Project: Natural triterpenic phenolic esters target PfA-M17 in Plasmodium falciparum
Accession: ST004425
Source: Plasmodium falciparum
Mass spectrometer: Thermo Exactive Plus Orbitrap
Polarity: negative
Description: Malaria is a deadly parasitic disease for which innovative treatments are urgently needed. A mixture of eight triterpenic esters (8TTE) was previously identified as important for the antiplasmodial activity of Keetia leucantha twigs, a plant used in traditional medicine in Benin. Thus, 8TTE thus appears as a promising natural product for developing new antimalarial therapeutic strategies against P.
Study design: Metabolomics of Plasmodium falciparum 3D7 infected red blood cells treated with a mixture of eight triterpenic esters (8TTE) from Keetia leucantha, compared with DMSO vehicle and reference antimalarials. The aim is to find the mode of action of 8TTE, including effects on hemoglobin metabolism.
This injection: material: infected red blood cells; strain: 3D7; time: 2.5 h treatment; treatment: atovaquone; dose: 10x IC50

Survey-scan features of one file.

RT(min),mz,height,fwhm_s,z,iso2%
19.95,291.197,2.7e6,5,1,56
19.95,574.423,1.5e6,3,1,-
19.95,526.423,1.5e6,4,1,-
19.95,499.376,1.2e6,4,1,-
19.95,459.344,1.2e6,5,1,-
19.95,332.223,1.0e6,6,-,-
19.95,567.438,1.0e6,7,-,-
19.95,570.449,9.9e5,6,1,-
19.95,389.302,9.6e5,5,-,-
19.95,596.465,8.8e5,7,1,-
19.95,586.480,8.8e5,4,-,-
19.95,416.321,7.1e5,15,-,-
19.95,343.239,5.3e5,4,-,-
19.96,513.391,3.1e6,6,1,-
19.96,584.465,1.9e6,6,1,-
19.96,598.444,1.3e6,5,1,-
19.96,265.157,9.0e5,4,-,-
19.96,568.433,8.6e5,6,1,-
19.96,364.249,7.3e5,30,-,-
19.96,642.543,6.6e5,4,-,-
19.96,510.391,5.6e5,7,-,-
19.96,989.753,5.4e5,4,1,-
19.97,503.407,2.5e6,4,1,-
19.97,554.417,2.1e6,4,1,-
19.97,399.250,1.6e6,5,1,-
19.97,512.407,6.6e5,6,-,-
19.97,568.470,6.5e5,4,-,-
19.98,528.402,4.1e6,4,1,-
19.98,634.480,1.7e6,7,1,-
19.98,319.216,1.4e6,6,-,-
19.98,484.376,1.2e6,11,1,-
19.98,359.211,6.2e5,5,-,-
19.99,323.234,5.1e6,6,1,-
19.99,565.422,4.9e6,5,1,-
19.99,494.397,3.8e6,5,1,-
19.99,272.223,3.0e6,5,1,-
19.99,411.359,2.3e6,6,1,-
19.99,606.449,1.8e6,4,1,-
19.99,566.454,1.7e6,4,1,-
19.99,650.475,1.2e6,8,1,-
19.99,622.480,7.9e5,7,1,-
19.99,583.434,6.7e5,7,-,-
19.99,652.491,6.7e5,12,-,-
19.99,620.501,6.2e5,4,-,-
19.99,620.464,5.2e5,11,-,-
19.99,707.569,5.1e5,3,-,-
20.00,580.433,4.0e6,4,1,-
20.00,408.276,2.0e6,6,1,-
20.00,388.232,1.7e6,5,-,-
20.00,636.496,1.6e6,5,1,-
20.00,344.225,9.8e5,6,-,-
20.00,387.236,8.2e5,4,-,-
20.00,497.396,7.9e5,8,-,-
20.00,555.438,7.4e5,4,-,-
20.00,346.202,6.8e5,6,-,-
20.00,564.438,5.8e5,8,-,-
20.00,664.491,5.4e5,9,-,-
20.00,631.480,5.1e5,6,-,-
20.01,441.297,1.8e6,14,1,-
20.01,527.433,1.7e6,4,1,-
20.01,333.195,1.0e6,6,-,-
20.01,451.354,1.0e6,8,-,-
20.01,289.213,9.1e5,6,-,-
20.01,623.464,8.5e5,4,-,-
20.01,638.475,6.8e5,6,-,-
20.01,617.454,6.5e5,6,-,-
20.02,604.470,1.8e6,4,1,-
20.02,299.190,1.6e6,6,1,34
20.02,402.266,5.7e5,4,-,-
20.03,274.203,6.8e5,7,-,-
20.03,446.274,6.7e5,5,-,-
20.04,256.192,3.7e6,7,1,-
20.04,425.339,2.8e6,6,1,-
20.04,262.181,2.1e6,7,1,-
20.04,356.281,1.5e6,6,1,-
20.04,358.271,1.2e6,5,-,-
20.04,490.365,1.1e6,6,1,-
20.04,919.230,7.6e5,6,1,-
20.05,548.444,2.7e6,3,1,-
20.05,391.261,6.4e5,32,-,-
20.05,293.176,6.1e5,5,-,-
20.05,640.491,6.1e5,6,1,-
20.06,496.412,3.5e6,4,1,-
20.06,606.486,1.1e6,3,1,-
20.06,263.165,1.1e6,6,-,-
20.06,441.370,8.3e5,5,-,-
20.06,459.112,7.5e5,6,2,-
20.06,407.255,6.9e5,10,-,-
20.06,321.219,5.9e5,30,-,-
20.06,437.266,5.2e5,6,-,-
20.07,301.205,3.5e6,4,1,35
20.07,354.265,2.9e6,5,1,-
20.07,455.313,1.3e6,30,-,-
20.07,403.237,1.1e6,7,-,-
20.07,492.381,9.0e5,4,-,-
20.07,307.203,7.8e5,6,-,-
20.07,498.290,5.4e5,4,-,-
20.08,284.187,8.4e5,6,-,-
20.08,407.328,5.8e5,6,-,-
20.08,306.207,3.3e6,6,1,-
